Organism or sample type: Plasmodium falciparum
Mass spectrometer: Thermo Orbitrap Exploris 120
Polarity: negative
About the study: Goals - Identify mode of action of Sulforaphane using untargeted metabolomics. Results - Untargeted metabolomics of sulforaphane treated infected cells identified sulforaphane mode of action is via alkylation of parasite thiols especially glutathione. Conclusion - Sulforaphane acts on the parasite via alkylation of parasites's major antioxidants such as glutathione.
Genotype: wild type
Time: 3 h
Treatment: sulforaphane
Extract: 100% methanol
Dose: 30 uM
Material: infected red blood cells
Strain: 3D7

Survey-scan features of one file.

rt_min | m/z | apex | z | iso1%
7.19 | 94.981 | 1.2e6 | - | -
7.26 | 166.054 | 1.6e6 | - | -
7.28 | 371.219 | 3.5e6 | 1 | 19
7.29 | 94.981 | 1.2e6 | - | -
7.45 | 94.981 | 1.2e6 | - | -
7.51 | 915.596 | 2.8e6 | 1 | 49
7.51 | 91.022 | 1.4e6 | - | -
7.51 | 563.312 | 8.7e5 | 1 | 30
7.55 | 609.318 | 7.7e5 | 1 | 32
7.60 | 128.035 | 8.5e5 | - | -
7.67 | 94.981 | 1.1e6 | - | -
7.74 | 91.022 | 1.5e6 | 1 | 2
7.77 | 94.981 | 1.2e6 | - | -
7.78 | 415.183 | 1.7e6 | 1 | 21
7.80 | 128.035 | 2.2e6 | - | -
7.80 | 653.282 | 1.9e6 | 1 | 26
7.81 | 89.024 | 8.1e6 | - | -
7.81 | 76.604 | 7.6e5 | - | -
7.83 | 237.091 | 4.4e7 | - | -
7.84 | 164.072 | 9.9e5 | 1 | 9
7.86 | 128.035 | 2.7e6 | - | -
7.87 | 89.024 | 1.3e7 | - | -
7.90 | 691.434 | 9.6e5 | - | -
7.90 | 623.333 | 7.7e5 | 1 | 29
7.92 | 128.035 | 3.0e6 | - | -
7.98 | 135.031 | 1.0e6 | 1 | 6
7.99 | 89.024 | 1.9e7 | 1 | 2
7.99 | 94.981 | 1.1e6 | - | -
7.99 | 535.290 | 1.1e6 | - | -
8.01 | 76.604 | 7.4e5 | - | -
8.03 | 89.024 | 1.8e7 | 1 | 2
8.04 | 237.091 | 8.6e7 | - | -
8.18 | 689.428 | 1.7e7 | - | -
8.18 | 128.035 | 1.2e7 | 1 | 5
8.18 | 76.604 | 8.2e5 | - | -
8.22 | 237.099 | 1.6e6 | 1 | 8
8.22 | 238.089 | 7.4e5 | - | -
8.22 | 240.090 | 7.0e5 | - | -
8.24 | 237.085 | 1.7e6 | - | -
8.27 | 237.091 | 2.0e8 | 1 | 9
8.27 | 475.190 | 3.2e7 | 1 | 19
8.27 | 690.431 | 6.2e6 | - | -
8.29 | 130.087 | 3.2e6 | 1 | 5
8.29 | 238.092 | 8.0e5 | - | -
8.30 | 713.289 | 1.4e6 | - | -
8.32 | 76.604 | 8.1e5 | - | -
8.36 | 951.388 | 1.1e6 | - | -
8.36 | 94.981 | 1.1e6 | - | -
8.42 | 76.604 | 8.3e5 | - | -
8.44 | 497.229 | 7.8e5 | - | -
8.45 | 146.046 | 8.7e5 | - | -
8.47 | 259.130 | 7.6e5 | - | -
8.48 | 94.981 | 1.2e6 | - | -
8.51 | 497.172 | 1.0e6 | 1 | 21
8.54 | 448.179 | 1.8e6 | 1 | 14
8.54 | 620.272 | 7.4e5 | 1 | 32
8.56 | 94.981 | 1.5e6 | - | -
8.56 | 146.046 | 1.3e6 | - | -
8.61 | 166.054 | 1.5e6 | - | -
8.64 | 382.173 | 1.8e6 | 1 | 16
8.65 | 130.087 | 3.3e6 | 1 | 6
8.65 | 487.306 | 3.0e6 | 1 | 26
8.71 | 451.329 | 5.5e6 | 1 | 25
8.73 | 166.054 | 1.9e6 | 1 | 6
8.79 | 171.066 | 2.0e6 | 1 | 9
8.83 | 623.403 | 7.3e5 | 1 | 38
8.85 | 171.066 | 2.0e6 | 1 | 9
8.85 | 166.054 | 2.0e6 | - | -
8.86 | 729.521 | 3.8e6 | 1 | 38
8.86 | 743.537 | 2.4e6 | 1 | 38
8.86 | 94.981 | 1.6e6 | - | -
8.86 | 569.265 | 9.5e5 | 1 | 31
8.86 | 757.552 | 9.4e5 | - | -
8.91 | 116.928 | 8.3e5 | - | -
8.96 | 332.146 | 1.2e6 | - | -
8.97 | 694.193 | 8.5e5 | 1 | 29
9.05 | 91.022 | 1.4e6 | - | -
9.06 | 203.082 | 8.2e5 | 1 | 9
9.08 | 306.076 | 2.5e7 | 1 | 11
9.08 | 94.981 | 1.5e6 | - | -
9.09 | 483.105 | 3.7e7 | 1 | 19
9.09 | 967.217 | 2.6e6 | 1 | 41
9.09 | 577.328 | 8.1e5 | 1 | 34
9.12 | 152.535 | 8.4e5 | 2 | 10
9.14 | 166.054 | 9.7e5 | - | -
9.17 | 94.981 | 1.6e6 | - | -
9.18 | 91.022 | 1.8e6 | - | -
9.23 | 166.054 | 1.3e6 | - | -
9.29 | 514.325 | 2.5e7 | 1 | 27
9.29 | 740.493 | 3.2e6 | 1 | 38
9.32 | 166.054 | 1.7e6 | - | -
9.43 | 94.981 | 1.8e6 | - | -
9.50 | 94.981 | 2.0e6 | - | -
9.58 | 94.981 | 1.9e6 | - | -
9.58 | 166.054 | 1.7e6 | - | -
9.63 | 116.072 | 1.7e6 | 1 | 5
9.63 | 730.524 | 1.4e6 | - | -
9.64 | 166.054 | 1.7e6 | - | -
9.66 | 94.981 | 1.9e6 | - | -
9.69 | 290.088 | 9.5e5 | 1 | 12
9.69 | 757.552 | 8.2e5 | 1 | 44
9.70 | 487.306 | 3.6e6 | 1 | 24
9.70 | 729.521 | 3.4e6 | - | -
9.70 | 743.537 | 2.1e6 | - | -
9.70 | 513.329 | 1.8e6 | - | -
9.70 | 452.332 | 1.5e6 | - | -
9.70 | 678.501 | 7.2e5 | - | -
9.72 | 94.981 | 2.0e6 | - | -
9.76 | 569.265 | 3.8e6 | 1 | 33
9.76 | 116.929 | 1.5e6 | - | -
9.76 | 194.906 | 1.1e6 | - | -
9.78 | 166.054 | 1.6e6 | - | -
9.81 | 177.040 | 2.9e6 | - | -
9.81 | 629.377 | 1.1e6 | - | -
9.83 | 114.056 | 9.3e5 | - | -
9.84 | 744.539 | 9.0e5 | - | -
9.84 | 245.043 | 8.3e5 | - | -
9.86 | 116.929 | 1.5e6 | - | -
9.86 | 194.906 | 7.7e5 | - | -
9.95 | 94.981 | 2.1e6 | - | -
9.95 | 287.052 | 9.0e5 | 1 | 12
9.96 | 179.056 | 1.0e6 | - | -
10.02 | 91.022 | 1.5e6 | - | -
10.02 | 383.114 | 1.0e6 | 1 | 14
10.04 | 325.115 | 1.1e6 | 1 | 15
10.07 | 135.030 | 2.5e6 | 1 | 4
10.09 | 116.929 | 9.4e5 | - | -
10.10 | 94.981 | 2.2e6 | - | -
10.12 | 489.303 | 1.1e6 | - | -
10.16 | 180.067 | 1.8e6 | 1 | 9
10.19 | 179.056 | 3.8e6 | 1 | 6
10.19 | 165.019 | 1.2e6 | - | -
10.25 | 246.062 | 3.3e6 | 1 | 9
10.28 | 569.265 | 3.2e6 | 1 | 33
10.28 | 116.929 | 3.1e6 | - | -
10.28 | 194.906 | 2.9e6 | - | -
10.31 | 94.981 | 2.0e6 | - | -
10.33 | 346.056 | 4.0e6 | 1 | 10
10.41 | 662.102 | 2.0e7 | 1 | 25
10.41 | 540.054 | 6.6e6 | 1 | 15
10.41 | 91.022 | 1.7e6 | 1 | 2
10.41 | 73.568 | 9.9e5 | - | -
10.42 | 94.981 | 2.2e6 | - | -
10.42 | 993.657 | 1.9e6 | 2 | 87
10.45 | 121.041 | 1.4e6 | 1 | 6
10.54 | 116.929 | 1.3e6 | - | -
10.54 | 194.906 | 8.9e5 | - | -
10.57 | 231.099 | 1.7e6 | 1 | 8
10.60 | 471.105 | 1.7e6 | 1 | 14
10.66 | 514.325 | 5.5e6 | 1 | 27
10.66 | 663.086 | 9.8e5 | 1 | 23
10.66 | 245.078 | 8.1e5 | 1 | 9
10.74 | 94.981 | 2.8e6 | - | -
10.77 | 195.051 | 1.3e7 | 1 | 6
10.77 | 275.089 | 1.4e6 | 1 | 10
10.77 | 165.040 | 8.8e5 | 1 | 7
10.79 | 181.072 | 1.1e7 | 1 | 6
10.79 | 165.019 | 1.8e6 | 1 | 8
10.79 | 217.048 | 7.5e5 | 1 | 7
10.80 | 371.137 | 4.4e6 | 1 | 13
10.80 | 459.263 | 1.6e6 | 1 | 23
10.80 | 370.140 | 1.1e6 | - | -
10.82 | 569.265 | 2.3e6 | 1 | 29
10.82 | 116.928 | 1.8e6 | - | -
10.82 | 249.055 | 1.6e6 | 1 | 8
10.82 | 385.116 | 1.0e6 | 1 | 14
10.85 | 194.906 | 3.8e6 | - | -
10.85 | 280.997 | 2.2e6 | - | -
10.85 | 473.279 | 1.1e6 | 1 | 23
10.85 | 406.002 | 7.9e5 | - | -
10.85 | 117.929 | 7.0e5 | - | -
10.88 | 635.143 | 1.1e6 | 1 | 29
10.89 | 613.160 | 2.8e6 | 1 | 22
10.91 | 306.076 | 4.6e7 | 1 | 11
10.91 | 328.058 | 1.2e6 | - | -
10.92 | 231.062 | 2.3e6 | 1 | 8
10.92 | 188.056 | 9.0e5 | 1 | 9
10.98 | 261.073 | 1.3e7 | 1 | 10
10.98 | 96.970 | 2.1e6 | - | -
11.00 | 489.143 | 8.1e5 | 1 | 15
11.01 | 118.051 | 9.1e5 | - | -
11.04 | 182.059 | 2.2e6 | - | -
11.04 | 134.894 | 8.0e5 | - | -
11.07 | 244.059 | 3.5e6 | - | -
11.07 | 548.191 | 6.9e5 | 1 | 13
11.09 | 197.808 | 9.6e7 | 1 | 2
11.09 | 195.811 | 7.5e7 | - | -
11.09 | 201.802 | 1.0e7 | - | -
11.09 | 134.895 | 1.0e7 | - | -
11.09 | 193.816 | 4.3e6 | - | -
11.09 | 160.842 | 3.3e6 | - | -
11.09 | 136.892 | 3.0e6 | - | -
11.09 | 182.059 | 2.6e6 | 1 | 5
11.09 | 146.046 | 2.0e6 | - | -
11.09 | 196.811 | 1.6e6 | - | -
11.09 | 98.967 | 1.5e6 | - | -
11.09 | 164.836 | 1.2e6 | - | -
11.09 | 135.895 | 9.5e5 | - | -
11.09 | 587.231 | 8.4e5 | 1 | 33
11.10 | 96.970 | 9.5e6 | - | -
11.10 | 217.030 | 3.1e6 | - | -
11.12 | 78.959 | 1.1e6 | - | -
11.15 | 246.062 | 1.3e7 | 1 | 9
11.15 | 167.837 | 7.5e5 | - | -
11.17 | 218.035 | 4.3e6 | 1 | 5
11.17 | 247.094 | 3.8e6 | 1 | 9
11.17 | 168.043 | 3.2e6 | 1 | 4
11.17 | 228.051 | 9.5e5 | 1 | 12
11.18 | 487.306 | 4.5e7 | 1 | 26
11.18 | 367.105 | 1.2e6 | 1 | 16
11.18 | 128.035 | 7.2e5 | - | -
11.20 | 132.868 | 1.2e6 | - | -
11.23 | 197.808 | 7.9e7 | 1 | 2
11.23 | 195.811 | 6.3e7 | - | -
11.23 | 96.970 | 1.2e7 | - | -
11.23 | 201.802 | 8.2e6 | - | -
11.23 | 134.895 | 8.0e6 | - | -
11.23 | 162.839 | 6.2e6 | - | -
11.23 | 98.967 | 5.1e6 | - | -
11.23 | 160.842 | 4.4e6 | - | -
11.23 | 193.816 | 3.4e6 | - | -
11.23 | 164.836 | 2.4e6 | - | -
11.23 | 196.811 | 1.1e6 | - | -
11.23 | 587.231 | 1.1e6 | 1 | 39
11.23 | 135.895 | 8.3e5 | - | -
11.26 | 146.046 | 4.2e7 | 1 | 4
11.26 | 329.112 | 1.0e6 | 1 | 12
11.27 | 128.035 | 1.7e6 | - | -
11.27 | 102.056 | 9.2e5 | - | -
11.29 | 371.219 | 4.9e6 | 1 | 18
11.29 | 216.036 | 2.6e6 | 1 | 18
11.32 | 217.030 | 1.4e7 | - | -
11.32 | 385.234 | 3.3e6 | 1 | 21
11.32 | 147.049 | 2.5e6 | 1 | 12
11.33 | 714.478 | 6.1e6 | - | -
11.33 | 715.470 | 4.8e6 | 1 | 41
11.33 | 293.176 | 3.6e6 | 1 | 19
11.33 | 291.200 | 1.0e6 | 1 | 15
11.33 | 79.276 | 6.9e5 | - | -
11.35 | 96.970 | 1.4e7 | 1 | 1
11.35 | 426.022 | 2.0e6 | 1 | 11
11.35 | 329.153 | 1.2e6 | 1 | 20
11.35 | 429.058 | 8.7e5 | 1 | 14
11.35 | 523.077 | 8.2e5 | 1 | 15
11.38 | 96.970 | 1.4e7 | 1 | 1
11.38 | 171.006 | 1.1e7 | 1 | 3
11.38 | 132.030 | 9.2e5 | - | -
11.38 | 318.060 | 8.2e5 | - | -
11.41 | 298.070 | 9.6e6 | 1 | 9
11.42 | 197.808 | 3.5e7 | - | -
11.42 | 195.811 | 2.7e7 | - | -
11.42 | 134.895 | 1.8e7 | - | -
11.42 | 199.805 | 1.7e7 | - | -
11.42 | 713.474 | 1.5e7 | - | -
11.42 | 162.839 | 1.0e7 | 1 | 2
11.42 | 160.842 | 9.8e6 | - | -
11.42 | 132.030 | 7.6e6 | - | -
11.42 | 136.892 | 5.5e6 | - | -
11.42 | 201.802 | 3.5e6 | - | -
11.42 | 135.895 | 1.7e6 | - | -
11.42 | 421.211 | 1.6e6 | - | -
11.42 | 193.816 | 1.4e6 | - | -
11.42 | 132.900 | 8.2e5 | - | -
11.42 | 324.052 | 6.9e5 | - | -
11.44 | 217.030 | 1.4e7 | - | -
11.44 | 145.062 | 5.5e6 | 1 | 5
11.44 | 89.024 | 4.1e6 | - | -
11.44 | 322.055 | 1.9e6 | - | -
11.45 | 215.033 | 3.9e7 | - | -
11.45 | 606.075 | 2.4e6 | 1 | 23
11.47 | 117.019 | 2.1e6 | - | -
11.47 | 112.986 | 1.1e6 | - | -
11.50 | 243.099 | 2.3e6 | - | -
11.50 | 267.072 | 1.2e6 | 1 | 11
11.51 | 323.029 | 5.2e6 | 1 | 10
11.53 | 136.892 | 2.4e6 | - | -
11.54 | 132.030 | 3.2e7 | 1 | 4
11.54 | 96.970 | 1.1e7 | - | -
11.54 | 88.040 | 1.1e6 | - | -
11.56 | 237.124 | 8.6e5 | - | -
11.59 | 134.895 | 1.2e7 | - | -
11.59 | 160.842 | 5.4e6 | 1 | 2
11.59 | 89.024 | 4.9e6 | - | -
11.59 | 261.038 | 4.7e6 | 1 | 7
11.59 | 164.836 | 1.8e6 | - | -
11.59 | 193.035 | 7.3e5 | 1 | 11
11.60 | 261.138 | 3.0e6 | 1 | 14
11.60 | 259.022 | 2.9e6 | 1 | 7
11.60 | 232.046 | 2.5e6 | 1 | 8
11.60 | 167.837 | 8.8e5 | - | -
11.60 | 584.367 | 7.8e5 | 1 | 31
11.62 | 94.981 | 2.3e6 | - | -
11.64 | 197.808 | 4.2e7 | 1 | 2
11.64 | 195.811 | 3.3e7 | - | -
11.64 | 134.895 | 1.4e7 | - | -
11.64 | 201.802 | 4.3e6 | 1 | 2
11.64 | 136.892 | 4.2e6 | - | -
11.64 | 193.816 | 1.8e6 | - | -
11.64 | 135.895 | 1.3e6 | - | -
11.64 | 169.834 | 1.1e6 | - | -
11.64 | 194.906 | 8.3e5 | - | -
11.67 | 347.040 | 2.1e6 | 1 | 11
11.67 | 131.046 | 1.3e6 | - | -
11.68 | 136.892 | 1.7e6 | - | -
11.70 | 89.024 | 3.8e6 | - | -
11.74 | 94.981 | 3.0e6 | - | -
11.74 | 286.079 | 1.5e6 | - | -
11.76 | 131.046 | 2.4e6 | 1 | 5
11.76 | 569.265 | 9.3e5 | 1 | 31
11.77 | 229.083 | 6.9e6 | 1 | 9
11.79 | 140.012 | 1.1e6 | - | -
11.79 | 165.019 | 8.9e5 | - | -
11.85 | 576.344 | 7.3e5 | 1 | 27
11.88 | 147.030 | 3.9e6 | 1 | 5
11.89 | 140.012 | 2.1e6 | - | -
11.94 | 515.328 | 1.5e6 | 1 | 16
11.97 | 94.981 | 3.2e6 | - | -
11.97 | 225.161 | 2.6e6 | 1 | 12
11.97 | 317.058 | 7.4e5 | 1 | 9
11.99 | 531.255 | 7.6e6 | 1 | 25
11.99 | 451.329 | 6.4e6 | 1 | 24
11.99 | 514.325 | 5.7e6 | - | -
11.99 | 513.329 | 1.8e6 | - | -
11.99 | 677.497 | 1.7e6 | 1 | 38
11.99 | 757.424 | 1.0e6 | 1 | 39
11.99 | 739.498 | 8.4e5 | 1 | 74
12.02 | 104.035 | 1.9e6 | - | -
12.03 | 96.970 | 2.1e6 | - | -
12.05 | 80.917 | 8.6e5 | - | -
12.05 | 78.919 | 8.3e5 | - | -
12.06 | 194.906 | 3.5e6 | - | -
12.06 | 116.929 | 1.5e6 | - | -
12.09 | 96.970 | 1.8e7 | - | -
12.11 | 196.895 | 5.4e6 | - | -
12.11 | 375.161 | 8.6e5 | - | -
12.12 | 216.928 | 1.6e6 | - | -
12.12 | 276.988 | 7.3e5 | 1 | 7
12.14 | 445.053 | 1.0e6 | 1 | 14
12.15 | 390.900 | 1.3e6 | - | -
12.15 | 118.952 | 7.4e5 | - | -
12.17 | 412.882 | 2.8e6 | - | -
12.17 | 728.795 | 7.9e5 | 1 | 6
12.18 | 194.946 | 2.1e7 | - | -
12.18 | 176.936 | 1.3e7 | - | -
12.18 | 78.959 | 8.0e6 | - | -
12.18 | 292.923 | 6.8e6 | - | -
12.18 | 630.818 | 1.4e6 | - | -
12.18 | 510.859 | 8.9e5 | - | -
12.20 | 314.905 | 2.7e6 | - | -
12.20 | 532.841 | 1.4e6 | - | -
12.21 | 96.970 | 4.3e7 | 1 | 0
12.21 | 78.959 | 7.9e6 | - | -
12.21 | 216.928 | 2.3e6 | - | -
12.21 | 145.014 | 1.6e6 | - | -
12.21 | 434.864 | 1.2e6 | - | -
12.21 | 198.918 | 9.6e5 | - | -
12.21 | 750.777 | 7.7e5 | - | -
12.25 | 652.800 | 1.3e6 | - | -
12.25 | 554.823 | 1.0e6 | - | -
12.26 | 118.952 | 1.3e6 | - | -
12.26 | 336.887 | 1.2e6 | - | -
12.26 | 674.782 | 8.5e5 | - | -
12.26 | 456.846 | 8.4e5 | - | -
12.26 | 136.962 | 7.3e5 | - | -
12.28 | 576.805 | 1.0e6 | - | -
12.29 | 145.014 | 7.0e6 | 1 | 5
12.29 | 101.024 | 2.6e6 | 1 | 3
12.29 | 238.910 | 8.4e5 | - | -
12.29 | 478.828 | 7.7e5 | - | -
12.31 | 133.014 | 9.6e5 | - | -
12.31 | 260.892 | 8.2e5 | - | -
12.32 | 402.833 | 7.3e5 | - | -
12.34 | 514.325 | 2.9e6 | 1 | 25
12.35 | 487.306 | 1.3e6 | 1 | 27
12.35 | 224.916 | 9.3e5 | - | -
12.37 | 96.970 | 7.6e6 | - | -
12.41 | 436.844 | 7.5e5 | - | -
12.44 | 100.986 | 4.0e6 | - | -
12.44 | 194.906 | 2.8e6 | - | -
12.44 | 116.929 | 1.8e6 | - | -
12.47 | 188.939 | 2.1e6 | - | -
12.49 | 122.968 | 4.6e6 | - | -
12.54 | 188.939 | 3.0e6 | - | -
12.58 | 166.957 | 1.4e6 | - | -
12.61 | 100.986 | 7.6e6 | - | -
12.66 | 188.939 | 5.6e6 | - | -
12.70 | 166.957 | 1.9e6 | - | -
12.73 | 188.939 | 6.5e6 | - | -
12.73 | 94.981 | 2.3e6 | - | -
12.75 | 80.012 | 1.5e6 | - | -
12.75 | 144.975 | 1.2e6 | - | -
12.78 | 184.968 | 4.4e6 | - | -
12.78 | 94.981 | 2.4e6 | - | -
12.79 | 144.975 | 1.4e6 | - | -
12.81 | 188.939 | 7.2e6 | - | -
12.82 | 1036.654 | 6.9e5 | - | -
12.84 | 718.761 | 2.6e6 | 1 | 11
12.84 | 791.739 | 9.1e5 | - | -
12.84 | 877.708 | 7.5e5 | - | -
12.85 | 685.775 | 1.4e6 | - | -
